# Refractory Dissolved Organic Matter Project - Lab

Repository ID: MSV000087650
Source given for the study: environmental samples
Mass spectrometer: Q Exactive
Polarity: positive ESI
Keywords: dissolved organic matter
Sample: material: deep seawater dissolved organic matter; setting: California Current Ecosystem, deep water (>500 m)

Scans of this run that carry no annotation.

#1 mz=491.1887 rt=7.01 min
Ion m/z,RelativeIntensity
491.1869,999
459.1570,61
311.1274,34
431.1655,33
447.1999,31
473.2251,31
385.1655,28
297.1494,28
459.2108,26
353.1397,25
371.1506,25
399.1451,24
395.1496,24
367.1558,24
339.1607,23
151.0751,21
381.1338,21
163.0748,21
219.1012,20
339.1225,20
473.1829,20
335.1635,20

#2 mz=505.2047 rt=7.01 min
Ion m/z,RelativeIntensity
505.2116,999
473.1819,64
487.2021,37
461.2180,33
427.1782,30
231.1023,26
461.1810,25
325.1460,25
487.2448,25
367.1561,24
371.1505,23
445.1883,23
163.1125,23
385.1664,22
215.1071,21
367.1924,21
151.0750,21
293.1184,21
299.1295,21
161.0958,20
321.1503,20
429.1934,19

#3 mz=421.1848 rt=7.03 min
Ion m/z,RelativeIntensity
421.1889,999
361.1654,146
389.1600,134
343.1535,127
329.1379,118
283.1321,99
301.1424,95
403.1722,90
311.1270,86
371.1491,79
325.1431,72
315.1585,72
347.1507,72
301.1064,70
241.1219,68
297.1481,66
255.1377,64
287.1269,61
297.1132,61
269.1158,61
357.1720,57
343.1896,56

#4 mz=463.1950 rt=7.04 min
Ion m/z,RelativeIntensity
463.2014,999
431.1717,51
325.1457,48
343.1558,47
385.1634,45
403.1745,43
445.1794,43
353.1396,40
419.2067,37
371.1486,34
283.1336,31
339.1607,31
311.1284,30
357.1703,30
343.1192,29
329.1407,29
367.1534,28
297.1494,27
339.1246,25
315.1616,25
325.1071,24
311.1662,24

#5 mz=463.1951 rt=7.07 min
Ion m/z,RelativeIntensity
463.2003,999
431.1725,53
385.1668,50
403.1746,43
371.1506,42
445.1767,42
325.1439,38
339.1604,36
367.1518,34
419.2077,33
353.1397,32
329.1416,32
343.1566,32
283.1317,31
311.1294,29
445.2367,27
339.1241,27
357.1708,27
431.1312,25
273.1121,24
389.1633,24
297.1500,22

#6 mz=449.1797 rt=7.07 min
Ion m/z,RelativeIntensity
449.1774,999
389.1581,63
417.1498,56
329.1375,44
371.1477,44
371.1857,41
343.1534,40
339.1227,39
339.1585,34
375.1439,32
431.1601,32
297.1118,32
311.1630,31
357.1317,31
405.1865,30
353.1705,30
269.1164,30
283.1307,30
311.1262,29
357.1702,28
353.1410,28
297.1485,27

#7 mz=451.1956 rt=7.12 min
Ion m/z,RelativeIntensity
451.2024,999
419.1717,99
373.1655,99
313.1438,97
359.1499,87
341.1390,86
391.1820,69
317.1379,68
299.1272,63
331.1524,58
327.1589,55
387.1800,54
355.1541,53
345.1345,53
285.1483,49
253.1221,48
433.1855,47
327.1225,47
295.1326,46
401.1573,46
285.1118,46
391.1421,43

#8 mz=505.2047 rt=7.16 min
Ion m/z,RelativeIntensity
505.2105,999
473.1802,59
487.1877,46
445.1846,33
461.2158,33
229.1212,29
461.1753,29
413.1619,28
177.0902,28
399.1805,27
427.1758,26
325.1422,25
311.1277,25
381.1682,24
273.1105,23
395.1487,23
151.0738,23
335.1268,22
367.1512,21
385.1635,20
357.1339,20
153.0901,20

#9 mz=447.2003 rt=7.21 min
Ion m/z,RelativeIntensity
369.1712,999
415.1774,893
387.1815,812
387.1393,688
355.1549,686
327.1606,557
341.1748,535
309.1491,528
351.1589,523
337.1443,501
323.1645,467
415.1277,464
429.1834,463
295.1335,459
429.2385,456
397.1600,438
403.1671,427
327.1244,423
369.1345,411
355.1183,409
341.1398,408
267.1373,404

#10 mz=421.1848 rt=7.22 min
Ion m/z,RelativeIntensity
421.1872,999
343.1538,121
361.1643,113
389.1586,108
329.1379,103
301.1425,88
283.1321,81
311.1268,80
315.1585,75
325.1425,69
297.1478,62
371.1484,59
403.1748,59
269.1173,58
375.1806,56
287.1267,55
315.1219,54
301.1071,54
297.1163,53
347.1447,53
241.1223,49
361.1289,46

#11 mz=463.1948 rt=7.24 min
Ion m/z,RelativeIntensity
463.1998,999
431.1684,60
325.1430,47
403.1739,44
385.1628,43
445.1808,40
371.1474,38
353.1380,34
339.1596,33
283.1329,33
419.2055,33
343.1548,33
357.1668,31
329.1407,31
367.1539,28
311.1283,28
357.1323,26
427.1763,26
343.1176,23
297.1487,23
325.1801,23
269.1526,23

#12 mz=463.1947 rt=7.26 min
Ion m/z,RelativeIntensity
463.1999,999
431.1700,71
371.1506,41
403.1736,40
325.1434,36
385.1645,35
445.1819,33
339.1591,32
357.1688,28
417.1926,26
353.1389,24
353.1763,24
329.1386,24
343.1550,23
367.1550,23
419.2059,23
283.1329,21
389.1623,21

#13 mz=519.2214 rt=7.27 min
Ion m/z,RelativeIntensity
519.2155,999
487.2010,85
501.2128,49
349.1413,40
381.1688,40
475.2302,39
501.2532,36
475.1960,33
409.1645,33
441.1964,32
245.1162,31
109.0638,31
205.0839,30
325.1414,29
135.0799,29
373.1671,29
427.1751,29
311.1273,29
193.0845,28
339.1596,28
395.1869,28
367.1564,28

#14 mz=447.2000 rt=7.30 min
Ion m/z,RelativeIntensity
415.1753,999
369.1688,984
387.1801,767
355.1536,745
429.1871,724
327.1578,710
295.1320,642
309.1479,606
341.1741,580
313.1430,566
337.1425,558
403.1682,555
351.1578,539
323.1635,536
373.1653,531
415.1265,521
327.1219,499
387.1400,493
401.1964,489
341.1364,468
299.1253,451
355.1179,413

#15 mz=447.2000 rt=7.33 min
Ion m/z,RelativeIntensity
369.1694,999
415.1747,775
355.1538,740
429.1862,666
309.1474,618
341.1371,612
387.1833,561
341.1740,558
327.1572,556
415.1273,516
387.1400,499
351.1590,469
397.1609,440
337.1421,435
323.1262,417
323.1638,411
403.1684,410
313.1428,408
255.1381,404
299.1275,403
281.1189,401
373.1656,381

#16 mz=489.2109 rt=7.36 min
Ion m/z,RelativeIntensity
457.1871,999
429.1968,637
471.1944,632
379.1528,623
393.1706,578
445.2216,572
397.1663,570
411.1801,567
471.2432,533
369.1350,531
369.1714,499
233.1159,491
271.1324,487
355.1544,472
351.1590,463
383.1841,461
341.1743,458
337.1450,455
445.1851,453
231.1014,447
353.1751,429
215.1054,425

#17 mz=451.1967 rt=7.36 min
Ion m/z,RelativeIntensity
451.2027,999
419.1707,80
341.1397,80
313.1444,73
359.1513,70
299.1259,65
373.1622,62
377.1617,54
391.1855,52
331.1203,52
285.1101,51
243.1382,50
345.1734,48
433.1891,48
327.1605,43
355.1548,43
327.1234,42
271.0970,41
359.1129,41
331.1577,41
313.1081,40
317.1392,40

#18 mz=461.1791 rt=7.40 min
Ion m/z,RelativeIntensity
429.1467,999
443.2083,744
401.1546,611
383.1870,602
365.1770,582
355.1540,539
417.1830,539
323.1652,526
369.1710,521
355.1918,520
323.1282,496
429.2027,495
341.1375,487
337.1447,473
401.1971,471
341.1741,466
299.1280,413
383.1485,412
359.1489,411
351.1591,408
309.1127,406
177.0904,404

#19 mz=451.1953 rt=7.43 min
Ion m/z,RelativeIntensity
451.2013,999
313.1448,71
419.1694,70
391.1797,68
359.1518,67
299.1288,64
341.1392,62
373.1641,59
377.1571,59
331.1548,56
433.1889,53
257.1149,52
327.1567,47
323.1283,45
285.1117,44
313.1100,43
327.1283,43
355.1543,42
355.1880,42
341.1775,41
295.1332,41
267.1373,39

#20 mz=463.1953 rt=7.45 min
Ion m/z,RelativeIntensity
463.1991,999
431.1695,52
325.1424,46
403.1770,42
353.1370,38
311.1262,36
385.1609,36
445.1785,34
371.1459,34
343.1527,33
311.1630,31
357.1692,30
419.2069,30
389.1617,30
339.1217,28
283.1321,27
367.1895,26
325.1788,25
315.1210,25
273.1109,25
339.1585,25
367.1524,24

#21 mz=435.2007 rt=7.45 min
Ion m/z,RelativeIntensity
357.1698,999
343.1537,818
403.1286,696
403.1775,660
339.1581,656
325.1428,642
297.1472,627
329.1743,623
315.1582,611
375.1404,606
385.1604,597
311.1633,547
375.1810,538
343.1174,524
269.1166,511
329.1378,506
311.1271,473
357.1317,472
205.0853,465
315.1221,464
417.1915,462
283.1331,444

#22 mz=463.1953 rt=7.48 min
Ion m/z,RelativeIntensity
463.1976,999
431.1670,56
385.1640,48
325.1425,48
357.1693,42
371.1475,37
343.1518,36
311.1263,35
419.2069,34
403.1730,33
445.2328,30
353.1368,28
367.1532,28
329.1384,27
357.1316,26
385.2014,26
339.1213,26
367.1905,25
371.1862,25
301.1421,24
357.2058,23
389.1586,23

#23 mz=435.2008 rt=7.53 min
Ion m/z,RelativeIntensity
357.1710,999
325.1443,796
403.1755,792
343.1548,742
375.1806,726
297.1495,712
269.1153,612
329.1393,605
375.1441,600
311.1286,585
315.1594,540
339.1599,540
283.1322,505
329.1757,501
287.1283,495
271.1339,486
385.1655,468
343.1181,459
315.1237,456
361.1691,448
301.1442,447
311.1648,445

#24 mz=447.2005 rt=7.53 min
Ion m/z,RelativeIntensity
447.2062,999
415.1767,78
369.1690,72
355.1537,60
387.1785,53
429.1870,53
327.1578,50
341.1378,48
341.1745,47
295.1317,45
387.1398,45
323.1631,43
309.1481,43
373.1651,41
313.1424,40
351.1579,40
355.1161,39
327.1211,38
281.1540,38
355.1901,36
337.1420,35
401.1920,32

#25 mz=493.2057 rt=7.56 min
Ion m/z,RelativeIntensity
493.2112,999
461.1787,69
475.1917,45
355.1552,44
457.1812,40
341.1364,39
415.1754,34
449.2135,30
433.1898,30
383.1849,28
369.1698,27
205.0850,26
383.1485,26
313.1429,26
165.0903,26
189.0908,25
387.1451,25
273.1460,24
301.1426,23
163.0746,23
359.1512,23
309.1111,23

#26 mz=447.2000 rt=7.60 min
Ion m/z,RelativeIntensity
415.1757,999
369.1708,893
387.1796,810
327.1598,789
355.1550,767
387.1416,685
341.1748,653
351.1594,639
309.1492,573
337.1441,552
355.1184,550
295.1329,546
403.1703,544
323.1648,517
341.1392,515
313.1447,485
415.1262,465
281.1533,455
299.1643,451
429.1849,446
369.2071,424
373.1612,400

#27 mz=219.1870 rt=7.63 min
Ion m/z,RelativeIntensity
219.1869,999
219.0812,37
219.1193,30

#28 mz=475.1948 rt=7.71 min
Ion m/z,RelativeIntensity
475.1914,999
443.1634,44
431.2036,41
355.1556,36
337.1436,33
457.2253,33
341.1395,32
397.2024,32
415.1781,31
327.1603,30
365.1753,29
383.1863,29
443.2120,27
397.1642,26
379.1919,25
295.1332,25
323.1299,25
379.1544,23
255.1383,23
413.1962,22
175.1114,22
267.1382,20

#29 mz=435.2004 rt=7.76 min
Ion m/z,RelativeIntensity
357.1709,999
343.1546,967
403.1768,908
325.1441,893
297.1491,773
375.1813,770
315.1592,725
329.1387,650
339.1601,602
361.1647,584
283.1334,577
329.1750,572
417.1913,572
343.1182,570
375.1452,541
357.1325,507
301.1434,507
315.1234,500
311.1639,500
255.1373,497
311.1276,492
229.1222,475

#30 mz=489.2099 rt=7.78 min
Ion m/z,RelativeIntensity
489.2146,999
457.1860,62
429.1888,42
445.2271,36
471.1910,34
351.1572,29
189.0894,28
323.1630,28
383.1835,26
285.1472,24
203.1053,24
443.2070,23
309.1486,23
337.1407,22
161.0944,21
365.1364,21
397.1650,21
369.1691,21
355.1524,21
365.1749,21
337.1790,21
323.1259,20

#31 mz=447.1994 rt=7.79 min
Ion m/z,RelativeIntensity
447.2047,999
415.1746,74
387.1839,66
369.1713,62
355.1560,62
341.1764,51
337.1451,51
309.1500,50
295.1335,47
327.1613,47
373.1677,46
323.1657,45
355.1929,43
387.1440,40
429.1879,40
337.1817,39
369.2082,38
355.1180,37
313.1443,37
397.1605,36
267.1380,35
401.1944,34

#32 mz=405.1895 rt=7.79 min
Ion m/z,RelativeIntensity
405.1918,999
327.1599,136
373.1659,135
313.1441,135
345.1706,118
285.1483,83
331.1547,82
299.1282,80
387.1768,79
359.1877,75
285.1124,74
345.1342,72
355.1546,68
271.1318,66
341.1393,62
299.1644,62
281.1535,61
295.1333,57
267.1383,57
313.1086,55
257.1535,54
253.1226,54

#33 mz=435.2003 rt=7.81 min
Ion m/z,RelativeIntensity
403.1756,999
357.1694,827
343.1541,819
325.1423,658
375.1804,638
315.1584,600
297.1469,574
339.1591,572
399.1793,542
343.1167,520
329.1407,482
375.1453,466
417.1924,451
283.1311,450
329.1690,449
315.1216,429
269.1159,415
311.1268,412
297.1111,411
269.1523,408
361.1612,405
271.1316,388

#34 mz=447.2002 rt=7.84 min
Ion m/z,RelativeIntensity
447.2052,999
415.1766,88
387.1820,68
369.1692,61
355.1533,60
341.1741,52
309.1484,45
373.1621,45
387.1423,44
323.1638,44
313.1434,43
337.1418,42
327.1594,41
429.1836,40
429.2385,39
403.2101,38
299.1264,38
295.1328,37
355.1904,36
351.1584,35
253.1227,35
327.1236,34

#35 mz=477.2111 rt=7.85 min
Ion m/z,RelativeIntensity
445.1851,999
367.1556,742
417.1938,599
339.1605,595
385.1635,551
357.1651,528
399.1829,449
325.1445,431
459.2034,422
329.1761,401
381.1710,374
433.2208,369
311.1302,361
371.1880,359
307.1340,358
189.0908,353
271.1337,347
243.1023,346
427.1757,344
123.0801,340
241.1217,340
339.1222,334

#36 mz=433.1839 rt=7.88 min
Ion m/z,RelativeIntensity
433.1807,999
355.1528,70
401.1541,64
313.1434,62
373.1638,62
341.1370,56
415.2162,51
355.1902,47
341.1736,46
373.2015,45
327.1583,45
401.2021,42
285.1475,40
295.1335,40
359.1837,37
309.1466,37
389.1908,36
359.1518,36
299.1613,35
299.1279,34
281.1185,32
383.1854,32

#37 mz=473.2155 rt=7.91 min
Ion m/z,RelativeIntensity
441.1960,999
455.2000,984
413.2008,801
395.1860,790
429.1809,765
335.1642,727
367.1928,726
353.1734,672
367.1545,660
353.1367,640
441.1516,636
363.1573,600
381.1704,593
413.1594,567
339.1942,559
297.1457,555
321.1468,551
349.1419,547
307.1691,544
455.2479,542
429.2272,524
185.0948,517

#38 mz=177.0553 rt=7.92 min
Ion m/z,RelativeIntensity
149.0230,999
167.0336,23

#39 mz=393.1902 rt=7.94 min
Ion m/z,RelativeIntensity
393.1956,999
315.1611,216
301.1446,208
333.1733,202
361.1668,180
273.1479,169
287.1292,140
283.1340,134
273.1102,132
383.9968,131
333.1371,127
287.1630,124
301.1082,119
315.1246,116
375.1812,116
343.1558,116
297.1501,113
245.1163,110
269.1534,105
259.1308,101
319.1553,99
255.1370,97

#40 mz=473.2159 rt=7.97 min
Ion m/z,RelativeIntensity
441.1969,999
413.1960,873
381.1708,859
455.2037,852
395.1846,850
441.1451,790
335.1646,761
353.1752,753
321.1489,665
429.2288,593
413.1571,545
429.1882,539
367.1901,535
413.2354,520
339.1600,517
335.1266,515
191.0693,504
399.1815,500
427.2119,497
189.0902,481
363.1588,475
381.1320,473

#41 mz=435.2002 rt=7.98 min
Ion m/z,RelativeIntensity
435.2059,999
403.1724,105
325.1431,92
343.1544,92
357.1703,87
375.1820,84
297.1477,80
283.1323,70
329.1752,66
315.1595,63
385.1642,60
417.1903,60
329.1383,59
311.1269,58
315.1230,55
375.1405,53
269.1160,52
301.1429,51
339.1594,49
343.1168,48
255.1008,48
179.1061,46

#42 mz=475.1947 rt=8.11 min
Ion m/z,RelativeIntensity
475.1879,999
443.1597,50
415.1717,35
431.2006,34
379.1896,32
443.2163,31
355.1539,30
397.2051,30
337.1424,29
457.2222,29
295.1325,27
383.1867,24
341.1399,23
327.1599,23
243.1006,23
323.1645,22
337.1788,21
295.1689,21
309.1485,21
229.1214,20
425.1968,20
383.1477,19

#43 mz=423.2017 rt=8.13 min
Ion m/z,RelativeIntensity
423.2055,999
313.1436,211
331.1541,207
345.1694,205
373.1661,169
285.1460,169
303.1579,164
387.1758,161
391.1811,158
299.1276,154
363.1875,146
271.1309,141
181.0852,136
387.1416,132
253.1227,116
257.1158,114
327.1580,109
349.1685,109
303.1221,106
257.1524,97
317.1749,97
299.1634,97

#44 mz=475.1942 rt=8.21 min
Ion m/z,RelativeIntensity
443.1618,999
431.1988,790
457.2213,722
355.1532,675
351.1579,671
337.1782,661
383.1494,644
415.2132,642
323.1640,619
397.1640,607
443.2083,596
379.1896,591
415.1736,568
351.1966,538
401.1962,530
383.1854,520
369.1702,502
337.1432,496
439.1722,496
327.1578,486
149.0948,446
295.1691,445

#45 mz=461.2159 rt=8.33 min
Ion m/z,RelativeIntensity
429.1910,999
309.1487,806
323.1638,743
383.1843,739
369.1699,727
401.1985,675
351.1602,596
313.1431,557
443.1977,545
341.1738,522
387.1798,507
425.1955,495
337.1420,490
257.1171,489
355.1898,477
337.1789,472
379.1540,468
281.1529,465
417.1884,464
341.1375,450
291.1366,440
355.1548,437

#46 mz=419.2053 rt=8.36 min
Ion m/z,RelativeIntensity
341.1741,999
327.1580,827
359.1857,717
401.1923,646
345.1694,617
299.1628,608
309.1480,601
387.1799,600
327.1215,583
359.1532,581
369.1691,522
387.1385,500
281.1528,488
299.1266,477
313.1427,448
285.1476,441
271.1316,432
341.1371,414
295.1333,407
383.1475,406
267.1380,406
375.2164,387

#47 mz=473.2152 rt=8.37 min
Ion m/z,RelativeIntensity
473.2193,999
441.1885,48
455.2497,41
381.1697,41
353.1759,38
413.1946,35
395.2240,33
395.1842,31
367.1912,31
429.2273,31
413.1573,30
363.1599,30
335.1641,29
367.1553,29
229.1224,28
339.1584,28
293.1537,27
107.0850,27
215.1065,26
119.0850,24
349.1801,23
307.1691,23

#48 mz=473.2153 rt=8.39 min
Ion m/z,RelativeIntensity
473.2195,999
441.1880,61
413.1924,46
353.1744,44
381.1699,43
395.1823,39
429.2274,37
455.2048,31
455.2458,29
395.2222,29
367.1529,28
321.1859,28
399.1824,28
149.0948,26
229.1208,26
437.1921,25
335.1634,25
135.0797,24
337.1790,24
367.1902,24
259.1316,24
363.1575,23

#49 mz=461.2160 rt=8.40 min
Ion m/z,RelativeIntensity
429.1918,999
369.1709,915
401.1961,887
341.1758,859
309.1497,769
383.1847,695
327.1601,667
109.0645,625
355.1915,624
295.1337,576
323.1647,572
351.1591,564
417.2271,556
351.1965,551
281.1535,545
173.0958,534
383.2237,526
365.1754,518
387.1847,518
355.1543,513
295.1696,510
415.2120,510

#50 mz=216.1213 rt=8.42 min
Ion m/z,RelativeIntensity
103.9961,999
216.1196,909
71.0852,109
102.0002,66
57.0695,47
103.0038,47

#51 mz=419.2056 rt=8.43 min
Ion m/z,RelativeIntensity
419.2095,999
247.0933,102
387.1815,99
359.1877,85
341.1759,75
327.1606,70
309.1499,58
299.1604,56
299.1319,52
281.1526,48
369.1695,48
401.1937,46
327.1240,46
383.1869,41
359.1500,41
345.1721,40
295.1705,39
267.1384,37
281.1180,37
239.1071,36
355.1540,36
341.1398,35

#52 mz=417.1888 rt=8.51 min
Ion m/z,RelativeIntensity
417.1878,999
357.1704,67
297.1484,61
385.1646,58
325.1443,57
339.1598,54
311.1646,51
399.2170,50
339.1963,47
357.2065,45
343.1544,40
381.1632,36
385.2023,36
283.1331,36
321.1474,31
371.2253,30
325.1807,30
373.1991,29
311.1282,29
399.1767,29
297.1118,28
329.1758,28

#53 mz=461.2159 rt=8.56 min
Ion m/z,RelativeIntensity
461.2209,999
429.1894,52
323.1648,42
369.1707,38
401.1902,38
383.1833,38
351.1612,33
387.1809,30
425.1965,30
443.2467,29
309.1495,29
281.1534,28
401.2345,28
355.1919,26
337.1438,26
233.1167,26
417.2290,26
341.1764,25
355.1552,25
365.1759,25
411.1809,25
153.0910,25

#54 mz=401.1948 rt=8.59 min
Ion m/z,RelativeIntensity
401.1967,999
341.1760,111
369.1714,97
323.1650,95
309.1498,74
383.1857,60
383.2208,59
281.1524,57
341.1394,56
355.1924,53
327.1606,50
341.2122,44
295.1684,42
323.2020,41
281.1190,40
267.1372,40
351.1603,40
369.1333,37
369.2082,36
323.1284,35
357.2060,35
295.1370,34

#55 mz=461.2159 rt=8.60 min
Ion m/z,RelativeIntensity
461.2204,999
429.1900,70
251.1251,52
233.1164,50
323.1636,48
351.1584,46
401.1991,43
383.1870,42
341.1738,41
369.1691,39
425.1940,34
401.1577,30
327.1568,29
369.2058,29
337.1795,28
121.1002,28
309.1489,28
443.2419,27
337.1420,27
365.1735,25
443.2027,25
355.1542,25

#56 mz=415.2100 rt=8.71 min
Ion m/z,RelativeIntensity
415.2153,999
355.1924,127
383.1877,112
337.1821,98
323.1654,91
355.1557,86
383.1495,77
295.1712,74
397.2051,73
341.1763,69
397.2315,64
369.2080,61
281.1547,60
341.1397,55
309.1494,53
327.1604,52
337.1443,51
371.1845,50
323.2018,49
323.1288,48
253.1221,48
365.1765,47

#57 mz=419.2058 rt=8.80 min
Ion m/z,RelativeIntensity
419.2079,999
359.1845,101
387.1796,100
327.1595,89
341.1747,73
407.9975,70
281.1523,61
383.1844,54
181.1219,51
267.1372,47
281.1155,43
359.1483,42
299.1272,42
285.1491,41
369.1713,41
299.1631,40
295.1682,40
295.1315,39
313.1792,39
313.1441,37
341.2109,36
135.0798,35

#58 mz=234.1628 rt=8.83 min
Ion m/z,RelativeIntensity
222.0458,999
214.0408,887
190.0408,870
198.0456,543
218.0354,317
194.0359,252
166.0411,210
234.1598,190
156.0570,164
170.0358,151
219.1171,132
228.0580,131
219.0795,131
213.0323,120
226.0406,101
209.0384,98
204.0566,98
232.0515,97
198.1840,94
163.1474,88
142.0410,83
202.0404,79

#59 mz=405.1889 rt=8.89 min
Ion m/z,RelativeIntensity
405.1873,999
373.1649,51
345.1732,50
271.1315,43
313.1443,40
373.1944,40
369.1708,38
327.1625,35
331.1568,34
285.1485,33
327.1936,33
299.1657,32
267.1373,30
387.2187,28
345.2097,27
355.1545,27
295.1331,27
239.1066,25
253.1232,24
302.2255,23
355.1923,23
313.1806,22

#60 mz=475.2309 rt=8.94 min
Ion m/z,RelativeIntensity
443.2066,999
439.2142,764
439.1715,597
415.2129,558
383.1842,509
135.0799,420
119.0845,414
397.2019,402
203.1056,389
323.1640,386
457.2185,385
309.1469,371
425.1969,361
95.0851,352
227.1055,348
187.1111,348
267.1374,347
229.1209,334
456.0022,331
431.2390,329
189.1270,326
313.1800,325

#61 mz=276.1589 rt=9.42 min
Ion m/z,RelativeIntensity
276.1599,999
276.0926,828
275.9990,254
275.0808,67
275.1655,8

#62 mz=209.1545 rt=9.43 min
Ion m/z,RelativeIntensity
209.1527,999
191.1061,7
181.0997,7
153.0544,7
181.1218,5
194.1078,5

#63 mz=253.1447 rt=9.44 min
Ion m/z,RelativeIntensity
221.1165,999
193.1216,380
253.1436,129
115.0366,111
165.0541,110
179.1058,42
133.1007,40
175.1113,27
137.0592,25
203.1064,21
239.1269,21
